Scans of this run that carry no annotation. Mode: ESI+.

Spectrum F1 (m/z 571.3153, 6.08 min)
-----
{102.0631, 53%}
{117.0859, 13%}
{124.0754, 30%}
{133.0800, 100%}
{144.0714, 39%}
{146.0882, 34%}
{166.0828, 40%}
{168.0992, 14%}
{177.1043, 65%}
{204.0636, 13%}
{221.1273, 24%}
{349.1727, 15%}
{481.2385, 14%}
{569.2896, 15%}
-----

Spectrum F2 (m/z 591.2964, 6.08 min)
-----
{133.0794, 8%}
{144.0715, 5%}
{166.0819, 3%}
{177.1047, 6%}
{299.1272, 43%}
{300.1289, 8%}
{301.1400, 4%}
{406.1938, 3%}
{464.1993, 5%}
{465.2054, 4%}
{466.2147, 100%}
{467.2177, 32%}
{468.2247, 7%}
{591.2930, 25%}
-----

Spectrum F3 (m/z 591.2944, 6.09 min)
-----
{102.0634, 3%}
{124.0747, 4%}
{133.0799, 9%}
{144.0712, 3%}
{166.0812, 4%}
{177.1032, 7%}
{299.1273, 49%}
{300.1298, 9%}
{345.1613, 4%}
{464.1977, 7%}
{466.2152, 100%}
{467.2177, 35%}
{468.2229, 8%}
{591.2935, 28%}
-----

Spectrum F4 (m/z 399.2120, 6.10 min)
-----
{107.0443, 19%}
{108.0763, 23%}
{126.0877, 3%}
{150.0854, 20%}
{166.0797, 4%}
{168.0950, 100%}
{169.0980, 12%}
{180.0958, 4%}
{233.1563, 5%}
{274.1328, 19%}
{275.1321, 4%}
{275.1650, 11%}
{293.1736, 11%}
{294.1801, 4%}
-----

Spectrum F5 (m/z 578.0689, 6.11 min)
-----
{102.0626, 41%}
{124.0753, 36%}
{133.0800, 100%}
{144.0712, 32%}
{146.0870, 27%}
{152.0553, 14%}
{166.0835, 33%}
{177.1044, 65%}
{180.0953, 13%}
{188.0961, 15%}
{221.1298, 19%}
{424.2389, 15%}
{436.1585, 30%}
{454.1644, 20%}
-----

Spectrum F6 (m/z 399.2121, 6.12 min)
-----
{107.0453, 32%}
{108.0494, 3%}
{108.0763, 18%}
{109.0776, 3%}
{150.0848, 21%}
{166.0788, 7%}
{168.0949, 100%}
{169.0980, 10%}
{180.0943, 5%}
{214.1137, 4%}
{233.1548, 5%}
{274.1343, 17%}
{275.1642, 13%}
{293.1726, 12%}
-----

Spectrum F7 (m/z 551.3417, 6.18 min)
-----
{133.0822, 8%}
{166.0814, 5%}
{177.1069, 5%}
{299.1656, 16%}
{300.1729, 32%}
{301.1808, 71%}
{302.1847, 16%}
{424.2450, 5%}
{425.2503, 5%}
{426.2620, 100%}
{427.2643, 30%}
{428.2665, 6%}
{549.3250, 10%}
{551.3417, 55%}
-----

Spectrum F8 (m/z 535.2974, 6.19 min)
-----
{102.0634, 29%}
{123.0751, 24%}
{133.0829, 100%}
{134.0837, 23%}
{144.0738, 31%}
{177.1070, 81%}
{233.0649, 35%}
{299.2286, 32%}
{300.2327, 29%}
{350.0831, 23%}
{427.3070, 24%}
{456.3341, 33%}
{474.3400, 78%}
{475.3461, 40%}
-----

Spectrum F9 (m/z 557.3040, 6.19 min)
-----
{102.0641, 35%}
{124.0747, 27%}
{133.0811, 100%}
{144.0693, 32%}
{146.0891, 36%}
{166.0824, 17%}
{168.0973, 25%}
{177.1054, 64%}
{180.0964, 41%}
{221.1291, 17%}
{391.1750, 16%}
{497.2476, 18%}
{525.2728, 18%}
{555.2817, 32%}
-----

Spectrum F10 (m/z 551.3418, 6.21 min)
-----
{126.0864, 7%}
{133.0822, 14%}
{166.0824, 6%}
{177.1077, 7%}
{180.0963, 6%}
{299.1655, 12%}
{300.1735, 24%}
{301.1811, 56%}
{302.1855, 13%}
{426.2629, 100%}
{427.2659, 33%}
{428.2688, 6%}
{549.3311, 6%}
{551.3424, 63%}
-----

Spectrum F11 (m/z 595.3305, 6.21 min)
-----
{133.0806, 32%}
{177.1055, 24%}
{180.0964, 29%}
{300.1353, 16%}
{344.1607, 19%}
{345.1692, 53%}
{346.1765, 18%}
{466.2183, 20%}
{467.2210, 32%}
{468.2295, 17%}
{470.2491, 100%}
{471.2510, 26%}
{593.3168, 15%}
{595.3273, 64%}
-----

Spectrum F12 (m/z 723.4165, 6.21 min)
-----
{102.0653, 33%}
{124.0764, 37%}
{133.0809, 44%}
{144.0690, 47%}
{166.0816, 35%}
{177.1032, 26%}
{180.0959, 100%}
{187.1087, 26%}
{188.0956, 44%}
{221.1296, 39%}
{334.1982, 31%}
{418.2280, 29%}
{438.2665, 28%}
{595.3249, 61%}
-----

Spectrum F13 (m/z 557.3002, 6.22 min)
-----
{102.0640, 21%}
{111.0359, 22%}
{124.0775, 30%}
{133.0810, 88%}
{144.0700, 53%}
{166.0850, 42%}
{168.0925, 22%}
{177.1052, 100%}
{180.0951, 59%}
{181.0793, 25%}
{210.1146, 25%}
{233.0646, 35%}
{293.1795, 27%}
{555.2812, 30%}
-----

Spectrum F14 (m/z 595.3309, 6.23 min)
-----
{102.0625, 18%}
{115.0715, 18%}
{133.0812, 50%}
{144.0728, 22%}
{146.0876, 19%}
{166.0830, 21%}
{177.1058, 25%}
{180.0953, 27%}
{344.1589, 29%}
{345.1709, 71%}
{346.1718, 17%}
{470.2489, 100%}
{471.2549, 29%}
{595.3262, 52%}
-----

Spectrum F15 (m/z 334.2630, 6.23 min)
-----
{91.0501, 17%}
{92.0542, 17%}
{146.0665, 10%}
{152.0679, 10%}
{153.0475, 10%}
{173.0871, 14%}
{176.0768, 10%}
{177.0526, 12%}
{180.0934, 20%}
{189.0533, 14%}
{242.2031, 94%}
{243.2058, 40%}
{331.0394, 11%}
{334.2617, 100%}
-----

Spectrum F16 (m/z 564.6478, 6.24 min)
-----
{102.0614, 50%}
{124.0775, 24%}
{133.0823, 100%}
{144.0709, 38%}
{146.0875, 32%}
{166.0864, 48%}
{174.0647, 24%}
{177.1041, 92%}
{180.0970, 43%}
{188.0956, 29%}
{232.1131, 24%}
{257.1529, 28%}
{443.1667, 26%}
{545.2716, 26%}
-----

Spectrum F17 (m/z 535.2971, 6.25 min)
-----
{102.0623, 55%}
{124.0774, 27%}
{131.0808, 23%}
{133.0816, 100%}
{144.0710, 29%}
{146.0869, 52%}
{155.0872, 22%}
{166.0865, 32%}
{168.0950, 31%}
{177.1065, 26%}
{180.0926, 26%}
{181.0513, 27%}
{474.3449, 62%}
{475.3461, 26%}
-----

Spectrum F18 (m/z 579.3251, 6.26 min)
-----
{102.0629, 30%}
{111.0682, 25%}
{124.0766, 53%}
{133.0833, 100%}
{144.0738, 58%}
{146.0885, 49%}
{166.0840, 37%}
{168.1000, 35%}
{177.1058, 74%}
{180.0979, 34%}
{188.0956, 25%}
{436.1591, 32%}
{479.2274, 24%}
{579.3297, 39%}
-----

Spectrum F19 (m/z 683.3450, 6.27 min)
-----
{133.0818, 16%}
{144.0750, 12%}
{168.0965, 15%}
{177.1054, 13%}
{180.0963, 16%}
{194.1124, 35%}
{204.0957, 23%}
{220.0890, 13%}
{266.0943, 100%}
{267.0959, 13%}
{293.1692, 11%}
{303.1610, 26%}
{304.1672, 21%}
{319.1905, 12%}
-----

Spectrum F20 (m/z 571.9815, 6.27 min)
-----
{124.0776, 41%}
{133.0810, 100%}
{144.0736, 53%}
{168.0992, 48%}
{177.1055, 38%}
{180.0975, 28%}
{181.0510, 25%}
{188.0983, 25%}
{194.1067, 19%}
{210.1085, 27%}
{342.1387, 20%}
{375.1921, 22%}
{569.2977, 21%}
{570.2988, 27%}
-----

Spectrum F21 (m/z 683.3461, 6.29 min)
-----
{126.0873, 17%}
{133.0824, 19%}
{168.0994, 19%}
{180.0954, 33%}
{194.1105, 57%}
{204.0943, 36%}
{266.0953, 100%}
{267.0985, 30%}
{293.1781, 17%}
{303.1608, 38%}
{304.1655, 14%}
{319.1943, 36%}
{391.1784, 23%}
{470.2550, 16%}
-----

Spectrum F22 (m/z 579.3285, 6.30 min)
-----
{89.0576, 23%}
{102.0637, 100%}
{124.0783, 23%}
{133.0827, 85%}
{141.0861, 22%}
{144.0723, 43%}
{166.0824, 27%}
{168.0962, 30%}
{177.1056, 72%}
{180.0950, 44%}
{188.0972, 33%}
{221.1345, 22%}
{422.2393, 36%}
{569.3070, 22%}
-----

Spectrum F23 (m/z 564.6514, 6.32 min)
-----
{102.0638, 35%}
{124.0782, 22%}
{133.0810, 100%}
{144.0704, 40%}
{146.0894, 57%}
{166.0793, 48%}
{168.0952, 50%}
{177.1061, 71%}
{178.1022, 27%}
{180.0977, 28%}
{188.0977, 50%}
{218.0928, 27%}
{420.2162, 23%}
{470.2458, 25%}
-----

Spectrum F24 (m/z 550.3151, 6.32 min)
-----
{102.0643, 48%}
{124.0755, 39%}
{133.0817, 100%}
{155.0932, 27%}
{166.0848, 40%}
{168.0996, 60%}
{177.1076, 63%}
{180.0954, 69%}
{240.1003, 33%}
{299.1671, 46%}
{300.1728, 58%}
{321.2324, 29%}
{426.2631, 100%}
{548.3177, 31%}
-----

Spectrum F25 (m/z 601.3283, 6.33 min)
-----
{133.0806, 65%}
{144.0725, 100%}
{146.0876, 39%}
{162.0842, 21%}
{166.0830, 27%}
{168.1017, 37%}
{177.1078, 69%}
{180.0952, 54%}
{210.1044, 28%}
{291.1627, 22%}
{315.0996, 22%}
{599.2935, 25%}
{599.3267, 25%}
{599.6479, 27%}
-----

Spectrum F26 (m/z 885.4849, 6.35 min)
-----
{177.1060, 10%}
{180.0961, 18%}
{343.1556, 31%}
{344.1583, 10%}
{345.1623, 11%}
{466.2126, 13%}
{468.2374, 28%}
{469.2352, 11%}
{593.3183, 23%}
{595.3198, 19%}
{760.4048, 21%}
{761.3947, 12%}
{883.4708, 15%}
{885.4839, 100%}
-----

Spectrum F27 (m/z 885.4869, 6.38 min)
-----
{180.0964, 22%}
{343.1586, 34%}
{344.1552, 22%}
{468.2329, 25%}
{469.2367, 11%}
{582.3081, 13%}
{592.3024, 12%}
{593.3165, 39%}
{594.3228, 15%}
{595.3190, 15%}
{760.4107, 29%}
{761.4034, 14%}
{883.4694, 19%}
{885.4868, 100%}
-----

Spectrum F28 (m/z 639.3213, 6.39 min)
-----
{101.0541, 3%}
{133.0833, 8%}
{166.0864, 3%}
{168.0624, 11%}
{168.0981, 4%}
{177.1112, 5%}
{180.0973, 100%}
{181.0986, 15%}
{210.1090, 3%}
{345.1722, 8%}
{347.1500, 52%}
{348.1550, 9%}
{470.2540, 5%}
{471.2514, 4%}
-----

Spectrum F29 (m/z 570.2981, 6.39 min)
-----
{133.0859, 22%}
{161.1269, 21%}
{177.1085, 21%}
{180.0984, 18%}
{255.2065, 20%}
{273.2177, 56%}
{383.2847, 31%}
{412.3130, 40%}
{430.3204, 100%}
{431.3236, 45%}
{472.3237, 21%}
{490.3409, 75%}
{491.3426, 41%}
{570.2975, 19%}
-----

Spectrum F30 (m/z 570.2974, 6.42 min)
-----
{124.0836, 38%}
{133.0837, 60%}
{144.0740, 39%}
{166.0836, 48%}
{177.1083, 53%}
{180.0982, 38%}
{255.2015, 45%}
{273.2126, 68%}
{383.2824, 63%}
{412.3123, 99%}
{430.3229, 100%}
{431.3247, 54%}
{490.3425, 100%}
{491.3479, 49%}
-----

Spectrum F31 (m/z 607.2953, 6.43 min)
-----
{124.0767, 15%}
{133.0836, 48%}
{148.0726, 31%}
{166.0818, 100%}
{168.0976, 64%}
{177.1053, 20%}
{180.0973, 37%}
{273.1540, 21%}
{274.1552, 13%}
{275.1670, 22%}
{291.1617, 26%}
{293.1764, 55%}
{301.1473, 34%}
{315.0434, 34%}
-----

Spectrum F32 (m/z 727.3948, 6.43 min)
-----
{115.0735, 72%}
{120.0743, 31%}
{133.0848, 29%}
{144.0770, 46%}
{168.0984, 49%}
{177.1107, 34%}
{180.0958, 43%}
{202.0806, 31%}
{293.1756, 30%}
{342.6941, 27%}
{344.1650, 26%}
{349.2196, 28%}
{595.3396, 32%}
{727.3962, 100%}
-----

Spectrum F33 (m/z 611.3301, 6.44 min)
-----
{108.0773, 13%}
{126.0918, 12%}
{133.0819, 13%}
{150.0876, 52%}
{166.0822, 37%}
{168.0976, 100%}
{169.1020, 10%}
{177.1072, 18%}
{180.0972, 83%}
{275.1688, 37%}
{276.1765, 9%}
{293.1794, 81%}
{294.1816, 11%}
{305.1794, 11%}
-----

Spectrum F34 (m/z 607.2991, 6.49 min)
-----
{108.0799, 18%}
{133.0821, 13%}
{148.0733, 20%}
{150.0879, 91%}
{166.0823, 98%}
{168.1003, 100%}
{180.0976, 14%}
{273.1512, 30%}
{275.1677, 65%}
{291.1628, 18%}
{293.1797, 88%}
{301.1508, 58%}
{303.1568, 17%}
{315.0436, 26%}
-----

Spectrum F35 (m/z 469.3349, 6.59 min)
-----
{135.1190, 26%}
{147.1202, 34%}
{159.1191, 51%}
{168.1058, 30%}
{173.1310, 28%}
{175.1532, 29%}
{180.1024, 100%}
{185.1343, 27%}
{187.1517, 28%}
{213.1655, 23%}
{241.2140, 24%}
{263.0826, 22%}
{345.1918, 26%}
{405.3286, 30%}
-----

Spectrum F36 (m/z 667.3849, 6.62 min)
-----
{112.0536, 20%}
{126.0873, 25%}
{140.0717, 23%}
{166.0884, 33%}
{168.1000, 34%}
{180.1027, 31%}
{188.1053, 25%}
{227.1208, 26%}
{257.1707, 29%}
{293.1786, 34%}
{368.1919, 30%}
{470.2540, 20%}
{665.3893, 29%}
{667.3856, 100%}
-----

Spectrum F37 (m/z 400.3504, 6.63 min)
-----
{98.0954, 3%}
{108.0789, 3%}
{148.1095, 2%}
{150.0899, 2%}
{168.0984, 3%}
{173.1271, 2%}
{178.0790, 2%}
{180.1004, 6%}
{195.0990, 2%}
{343.1941, 3%}
{345.1698, 3%}
{388.2151, 3%}
{398.3340, 46%}
{400.3504, 100%}
-----

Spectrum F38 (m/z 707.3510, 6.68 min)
-----
{126.0851, 10%}
{180.0981, 12%}
{290.0956, 15%}
{397.1707, 12%}
{439.1742, 14%}
{457.1887, 18%}
{470.2535, 12%}
{522.2471, 13%}
{564.2597, 13%}
{580.2585, 11%}
{582.2684, 40%}
{583.2630, 20%}
{595.3381, 20%}
{707.3482, 100%}
-----

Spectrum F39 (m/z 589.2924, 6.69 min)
-----
{133.0828, 29%}
{134.0933, 28%}
{145.0923, 23%}
{168.0971, 24%}
{180.0968, 100%}
{281.1161, 24%}
{289.1479, 24%}
{299.1275, 27%}
{299.1696, 35%}
{301.1518, 27%}
{343.1554, 33%}
{347.1602, 27%}
{466.2214, 27%}
{547.3090, 28%}
-----

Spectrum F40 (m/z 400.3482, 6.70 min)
-----
{128.0659, 8%}
{148.1091, 10%}
{151.0959, 8%}
{168.0951, 8%}
{180.0965, 15%}
{185.1152, 7%}
{192.0704, 8%}
{199.1060, 10%}
{211.2135, 8%}
{335.3142, 9%}
{344.7192, 7%}
{382.3094, 7%}
{398.3349, 91%}
{400.3490, 100%}
-----

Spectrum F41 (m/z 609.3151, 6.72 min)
-----
{126.0871, 32%}
{133.0816, 25%}
{166.0855, 24%}
{168.1013, 30%}
{180.0973, 100%}
{194.1214, 22%}
{301.1466, 57%}
{302.1479, 39%}
{315.0381, 34%}
{334.1353, 25%}
{345.2158, 23%}
{468.2296, 29%}
{484.2341, 40%}
{485.2357, 23%}
-----

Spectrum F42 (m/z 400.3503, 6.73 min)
-----
{103.0531, 10%}
{166.0813, 10%}
{168.1019, 14%}
{180.0937, 13%}
{197.1313, 11%}
{203.1102, 9%}
{251.0918, 9%}
{268.1443, 8%}
{298.0330, 9%}
{355.2157, 8%}
{388.2336, 9%}
{390.0035, 9%}
{398.3305, 100%}
{400.3488, 65%}
-----

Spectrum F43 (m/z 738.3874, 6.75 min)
-----
{120.0760, 10%}
{123.0418, 11%}
{169.1014, 10%}
{180.0973, 100%}
{181.0470, 10%}
{302.1374, 14%}
{305.1815, 10%}
{430.2294, 10%}
{434.2134, 18%}
{469.2292, 11%}
{489.7989, 10%}
{595.3366, 10%}
{596.3073, 10%}
{736.4052, 11%}
-----

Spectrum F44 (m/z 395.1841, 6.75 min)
-----
{106.0813, 84%}
{109.0644, 74%}
{126.0892, 91%}
{147.1125, 90%}
{169.0925, 97%}
{180.0938, 100%}
{203.0488, 72%}
{207.0822, 79%}
{216.1058, 75%}
{272.1198, 96%}
{295.1403, 72%}
{315.1588, 85%}
{352.1623, 97%}
{393.1969, 88%}
-----

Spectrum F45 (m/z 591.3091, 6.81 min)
-----
{150.0852, 13%}
{180.0983, 51%}
{283.1368, 18%}
{289.1446, 13%}
{290.1491, 17%}
{299.1689, 19%}
{300.1755, 13%}
{301.1466, 44%}
{302.0861, 17%}
{303.1684, 23%}
{327.1574, 14%}
{344.1647, 19%}
{345.1752, 57%}
{470.2554, 100%}
-----

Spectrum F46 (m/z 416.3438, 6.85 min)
-----
{108.0768, 17%}
{109.0970, 19%}
{118.0831, 26%}
{147.1114, 26%}
{151.0398, 23%}
{159.1169, 21%}
{161.1290, 29%}
{169.0951, 19%}
{230.1182, 19%}
{255.2044, 36%}
{273.2157, 27%}
{288.1180, 18%}
{399.3340, 19%}
{416.3465, 100%}
-----

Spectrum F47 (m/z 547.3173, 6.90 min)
-----
{129.0885, 4%}
{180.1007, 6%}
{255.1439, 39%}
{256.1489, 10%}
{271.1401, 3%}
{300.1766, 7%}
{362.2113, 4%}
{363.2141, 3%}
{421.2240, 4%}
{422.2359, 100%}
{423.2390, 27%}
{424.2489, 6%}
{545.3347, 3%}
{547.3199, 20%}
-----

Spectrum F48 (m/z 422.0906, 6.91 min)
-----
{130.0617, 11%}
{145.0992, 6%}
{146.0914, 7%}
{147.1150, 5%}
{168.0966, 9%}
{230.0290, 8%}
{258.0280, 22%}
{260.0185, 7%}
{286.0205, 100%}
{287.0265, 17%}
{288.0188, 23%}
{295.1372, 16%}
{318.0482, 20%}
{320.0461, 7%}
-----

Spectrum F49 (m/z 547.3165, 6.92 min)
-----
{126.0878, 5%}
{199.1257, 4%}
{255.1442, 51%}
{256.1505, 9%}
{257.1537, 4%}
{285.1573, 4%}
{348.2086, 5%}
{420.2221, 4%}
{422.2362, 100%}
{423.2373, 32%}
{424.2458, 8%}
{425.2522, 4%}
{545.3345, 5%}
{547.3190, 28%}
-----

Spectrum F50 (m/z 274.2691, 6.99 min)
-----
{106.0819, 14%}
{142.0726, 9%}
{179.0193, 9%}
{180.1037, 9%}
{182.0778, 9%}
{186.0880, 9%}
{204.0823, 9%}
{217.0431, 9%}
{230.2438, 19%}
{256.2585, 14%}
{258.2748, 10%}
{263.9181, 9%}
{269.1329, 10%}
{274.2696, 100%}
-----

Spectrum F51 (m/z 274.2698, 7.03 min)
-----
{61.8975, 2%}
{79.0320, 2%}
{102.0897, 4%}
{106.0842, 8%}
{108.0875, 2%}
{116.0617, 2%}
{160.1212, 2%}
{164.1149, 2%}
{212.2314, 2%}
{230.2479, 6%}
{256.2596, 21%}
{256.3064, 2%}
{259.7370, 2%}
{274.2704, 100%}
-----

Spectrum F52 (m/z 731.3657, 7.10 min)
-----
{126.0948, 24%}
{180.1052, 26%}
{311.1395, 29%}
{315.0966, 27%}
{315.1666, 23%}
{327.1699, 24%}
{470.2650, 60%}
{471.2672, 31%}
{492.2452, 38%}
{595.3464, 100%}
{596.3519, 41%}
{597.3543, 28%}
{617.3328, 44%}
{618.3420, 63%}
-----

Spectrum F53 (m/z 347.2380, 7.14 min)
-----
{130.0692, 16%}
{146.0584, 15%}
{149.0744, 26%}
{158.0620, 22%}
{159.0715, 19%}
{174.0560, 14%}
{175.0901, 61%}
{192.0686, 30%}
{217.0992, 15%}
{218.0837, 48%}
{221.0958, 43%}
{222.1023, 15%}
{287.2133, 38%}
{347.2365, 100%}
-----

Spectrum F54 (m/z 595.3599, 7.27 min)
-----
{136.1161, 16%}
{143.1093, 14%}
{180.1039, 61%}
{181.1042, 14%}
{303.1744, 16%}
{315.1637, 12%}
{344.1775, 18%}
{345.1875, 58%}
{346.1922, 19%}
{386.2039, 11%}
{457.2509, 12%}
{470.2744, 100%}
{471.2719, 23%}
{595.3597, 65%}
-----

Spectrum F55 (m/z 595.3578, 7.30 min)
-----
{126.0906, 16%}
{180.1053, 100%}
{181.1098, 16%}
{293.1931, 14%}
{302.1538, 13%}
{303.1748, 47%}
{304.1747, 13%}
{343.1701, 18%}
{344.1796, 13%}
{345.1866, 53%}
{470.2725, 89%}
{471.2692, 28%}
{593.3386, 29%}
{595.3643, 70%}
-----

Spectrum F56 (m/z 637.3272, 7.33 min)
-----
{166.0828, 14%}
{168.1033, 10%}
{180.1040, 15%}
{181.1133, 9%}
{299.1464, 9%}
{315.1660, 9%}
{316.1723, 12%}
{317.2133, 9%}
{345.1485, 100%}
{346.1552, 18%}
{347.1469, 9%}
{483.0653, 10%}
{492.2527, 9%}
{549.3696, 9%}
-----

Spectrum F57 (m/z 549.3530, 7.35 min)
-----
{124.0746, 10%}
{134.0975, 36%}
{166.0917, 10%}
{180.1048, 100%}
{199.1550, 9%}
{257.1670, 39%}
{274.1637, 10%}
{299.1794, 17%}
{300.1858, 28%}
{305.2018, 11%}
{367.1458, 9%}
{425.2662, 14%}
{470.2785, 10%}
{547.3665, 23%}
-----

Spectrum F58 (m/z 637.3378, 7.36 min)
-----
{168.1017, 9%}
{180.1059, 17%}
{185.1394, 7%}
{201.1488, 8%}
{283.3196, 9%}
{305.1957, 10%}
{316.1644, 9%}
{325.1718, 7%}
{327.6641, 8%}
{345.1492, 100%}
{346.1523, 18%}
{397.1514, 7%}
{410.1745, 7%}
{464.2177, 13%}
-----

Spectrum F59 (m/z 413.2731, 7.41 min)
-----
{117.0703, 7%}
{145.1021, 8%}
{149.0968, 6%}
{149.1381, 10%}
{159.1204, 10%}
{163.0445, 6%}
{180.1042, 6%}
{247.1447, 6%}
{273.0457, 13%}
{275.0893, 6%}
{295.1989, 6%}
{310.0917, 7%}
{357.0991, 7%}
{413.2719, 100%}
-----

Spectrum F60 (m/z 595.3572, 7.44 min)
-----
{126.0929, 2%}
{180.1043, 100%}
{181.1084, 12%}
{303.1749, 16%}
{304.1769, 2%}
{305.1901, 5%}
{345.1830, 6%}
{470.2703, 9%}
{471.2751, 4%}
{595.3531, 4%}
-----

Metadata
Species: Homo sapiens
Instrument: maXis
Study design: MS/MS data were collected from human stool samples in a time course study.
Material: stool
Method: maXis instrument, MS/MS
Project: Human Stool Study from Human Stool
MassIVE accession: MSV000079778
